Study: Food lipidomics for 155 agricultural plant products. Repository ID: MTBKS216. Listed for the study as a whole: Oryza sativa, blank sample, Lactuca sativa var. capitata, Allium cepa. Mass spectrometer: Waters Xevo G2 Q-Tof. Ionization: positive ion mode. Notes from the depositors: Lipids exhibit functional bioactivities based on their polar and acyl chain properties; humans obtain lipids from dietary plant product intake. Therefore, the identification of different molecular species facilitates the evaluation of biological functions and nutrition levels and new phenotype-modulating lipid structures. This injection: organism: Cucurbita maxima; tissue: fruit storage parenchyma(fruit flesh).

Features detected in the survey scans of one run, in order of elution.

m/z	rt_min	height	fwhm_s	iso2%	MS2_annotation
788.615	4.97	1.4e4	11	14	PC 36:1, C44H86NO8P [M+H]+
429.372	4.97	5.5e3	17	-
827.588	4.99	1.4e3	8	-
827.624	5.00	2.7e3	10	24
430.377	5.00	1.4e3	9	-
830.669	5.02	3.8e3	3	-
810.608	5.02	3.4e3	8	-
809.605	5.03	3.7e3	12	-
610.539	5.05	7.9e4	6	-	DG 34:2, C37H68O5 [M+NH4]+
663.452	5.05	4.1e4	6	9	Tris(2,4-di-tert-butylphenyl)phosphate, C42H63O4P [M+H]+
680.480	5.05	9.5e3	5	13
313.273	5.05	8.0e3	8	-
615.496	5.05	7.3e3	6	9
721.505	5.05	7.3e3	6	19
575.502	5.05	6.0e3	10	-
337.273	5.05	4.8e3	4	-
652.577	5.05	2.9e3	6	-
772.587	5.05	2.0e3	5	-
651.567	5.05	1.5e3	8	-
811.600	5.05	1.2e3	5	-
313.271	5.06	7.7e3	7	-
593.513	5.06	2.9e3	5	10
827.613	5.06	2.2e3	14	-
624.557	5.06	1.9e3	7	-
551.425	5.06	1.3e3	9	-
551.417	5.10	1.3e3	7	-
636.555	5.13	1.7e4	5	14	DG 36:3, C39H70O5 [M+NH4]+
565.565	5.13	1.6e4	5	8
623.617	5.13	1.9e3	4	-
814.629	5.13	1.9e3	9	-
641.515	5.13	1.6e3	5	-
619.530	5.13	1.2e3	5	-
638.572	5.15	1.3e3	11	-
571.445	5.18	2.4e3	10	-
789.603	5.18	1.8e3	8	-
814.648	5.19	1.7e3	2	-
892.534	5.20	1.0e4	5	-
893.541	5.21	2.8e4	5	35
570.443	5.22	5.3e3	9	-
951.590	5.22	1.1e3	7	29
814.629	5.23	1.6e3	8	-
844.686	5.26	4.7e4	5	-	C48H93NO10 [M+H]+
682.632	5.26	5.7e3	6	-
811.619	5.26	5.1e3	6	11
798.600	5.26	4.1e3	6	29
810.610	5.26	3.8e3	8	-
760.587	5.26	3.1e3	21	-
793.615	5.26	2.4e3	7	-
786.596	5.26	2.3e3	10	-
847.694	5.26	1.4e3	4	-
847.710	5.28	1.3e3	7	-
866.667	5.29	4.1e3	6	-
787.594	5.31	1.2e3	5	-
852.672	5.33	2.1e3	3	-
554.442	5.35	1.8e3	7	-
551.498	5.37	2.0e3	6	-
339.288	5.37	1.9e3	7	-
612.555	5.38	1.9e4	5	10	C37H70O5 [M+NH4]+
595.529	5.38	2.5e3	5	-
577.519	5.38	2.2e3	9	-
313.274	5.38	2.1e3	6	-
782.572	5.38	1.5e3	6	-
766.579	5.38	1.3e3	6	-
826.675	5.41	4.5e3	6	-
617.514	5.41	1.9e3	6	-
828.683	5.41	1.2e3	6	-
848.643	5.43	1.3e3	3	-
552.431	5.43	2.1e4	12	-
535.429	5.44	5.1e3	13	10
545.504	5.44	1.5e3	5	-
808.672	5.44	1.1e3	5	-
855.635	5.47	1.3e3	6	-
840.668	5.47	1.2e3	7	-
782.580	5.48	4.6e3	8	-
784.589	5.48	3.9e3	11	-
840.654	5.48	1.4e3	8	-
783.588	5.49	7.4e3	7	-
857.636	5.49	1.5e3	4	-
696.646	5.49	1.1e3	3	-
812.614	5.50	6.6e3	6	-
765.580	5.50	3.3e3	9	-
852.669	5.51	1.1e4	5	20
858.698	5.51	7.0e3	4	14
837.637	5.51	2.4e3	10	-
857.622	5.51	2.1e3	3	-
759.567	5.52	1.3e3	7	-
880.681	5.52	1.1e3	3	-
800.615	5.53	6.0e3	5	22
856.641	5.53	1.1e3	2	-
638.570	5.54	9.7e3	5	-
893.534	5.55	1.1e3	3	-
551.421	5.55	2.0e3	9	-
149.932	5.55	1.2e3	4	-
640.570	5.56	1.1e3	2	-
765.593	5.56	1.2e3	2	-
391.283	5.57	1.6e3	7	-
816.630	5.57	1.3e3	3	-
780.558	5.57	1.1e3	11	-
783.560	5.58	1.6e3	2	-
759.568	5.58	1.3e3	2	-
760.580	5.59	1.7e3	13	-
812.606	5.59	1.2e3	2	-
786.594	5.59	1.2e3	2	-
788.615	5.59	1.3e3	7	-
688.495	5.59	1.2e3	5	-
823.623	5.59	1.2e3	5	-
593.597	5.61	3.9e3	4	-
859.641	5.62	3.6e3	6	-
854.684	5.64	3.8e4	5	18
758.573	5.64	2.3e3	7	-
1044.778	5.64	1.7e3	6	-
860.642	5.65	2.0e3	7	-
828.672	5.65	1.1e3	4	-
840.684	5.65	1.1e3	3	71
682.632	5.66	6.1e3	4	-
652.621	5.66	4.2e3	4	6
552.429	5.68	3.4e3	7	-
554.440	5.68	1.3e3	5	-
838.643	5.72	2.0e3	7	-
759.573	5.72	1.4e3	2	-
688.488	5.73	1.8e3	9	-
758.566	5.73	2.4e3	15	-
821.638	5.73	1.5e3	5	-
894.705	5.73	1.4e3	4	-
815.621	5.73	1.2e3	2	-
839.651	5.74	2.2e3	5	-
826.631	5.74	8.5e3	6	21
759.560	5.74	1.2e3	1	-
872.717	5.75	6.9e3	5	17
149.932	5.75	1.2e3	5	-
1051.731	5.76	1.7e3	5	-
816.644	5.76	2.4e3	7	-
170.129	5.76	1.4e3	13	-
842.671	5.77	1.7e3	5	-
1046.776	5.77	2.9e3	4	-
814.631	5.77	1.0e4	7	-	PE 41:2, C46H88NO8P [M+H]+
756.552	5.77	1.8e3	15	-
859.642	5.78	1.4e3	6	-
759.572	5.78	1.1e3	19	-
854.683	5.80	1.2e4	5	24
802.628	5.84	1.8e3	10	-
684.648	5.85	1.8e3	5	-
517.295	5.86	6.6e3	5	108
823.624	5.86	3.1e3	12	17
833.604	5.86	1.2e3	10	-
869.676	5.88	3.7e3	14	-
805.610	5.88	2.0e3	13	17
822.620	5.88	1.7e3	6	-
666.638	5.89	8.2e3	9	-
666.642	5.92	9.2e3	7	-
688.492	5.92	1.7e3	9	-
811.621	5.94	5.4e4	12	16
856.700	5.94	3.1e4	6	18	C53H94NO7+
809.608	5.94	2.8e3	6	-
861.656	5.94	2.2e3	6	22
793.610	5.96	3.7e4	12	18
810.614	5.96	2.1e4	9	-
1046.788	5.96	2.7e3	9	-
840.645	5.98	4.1e3	7	-
760.594	6.00	1.2e3	7	-
828.645	6.02	1.6e4	9	-	PE 42:2, C47H90NO8P [M+H]+
818.683	6.02	2.6e3	9	-
819.699	6.02	1.4e3	7	-
830.682	6.03	2.7e4	5	-	C51H92NO7+
836.634	6.03	1.3e3	7	-
668.653	6.09	8.4e3	5	-
816.652	6.09	2.9e3	11	-
844.704	6.10	1.4e3	6	-
871.571	6.11	1.5e4	7	21
857.706	6.11	2.7e3	3	-
1022.787	6.13	2.4e4	6	24	C59H108NO12+
680.650	6.16	4.3e3	6	-
1027.741	6.16	1.6e3	7	16
832.701	6.17	5.4e4	6	17	C51H90O7 [M+NH4]+
401.288	6.17	5.1e3	6	-
838.650	6.17	3.6e3	8	-
815.672	6.17	2.0e3	6	-
873.566	6.17	1.1e3	5	-
837.652	6.20	3.1e3	8	-
710.465	6.20	1.2e3	12	-
1048.801	6.21	2.9e3	6	-
854.659	6.23	1.7e3	8	-
858.715	6.24	1.2e4	7	20
863.675	6.24	2.0e3	6	-
858.719	6.26	1.3e4	7	19
842.664	6.26	8.4e3	6	18
831.668	6.32	1.6e3	9	-
682.669	6.34	1.2e3	8	-
830.666	6.35	3.6e3	5	-
766.590	6.38	7.4e3	7	-
767.594	6.38	6.7e3	7	-
897.709	6.38	2.1e3	10	-
1024.802	6.39	5.8e3	7	-
839.652	6.41	2.4e4	12	17
552.431	6.41	6.5e3	18	-
821.642	6.43	1.7e4	11	18
553.438	6.43	1.2e4	18	9
837.644	6.43	1.9e3	5	-
838.646	6.45	9.6e3	9	-
837.633	6.45	1.3e3	7	-
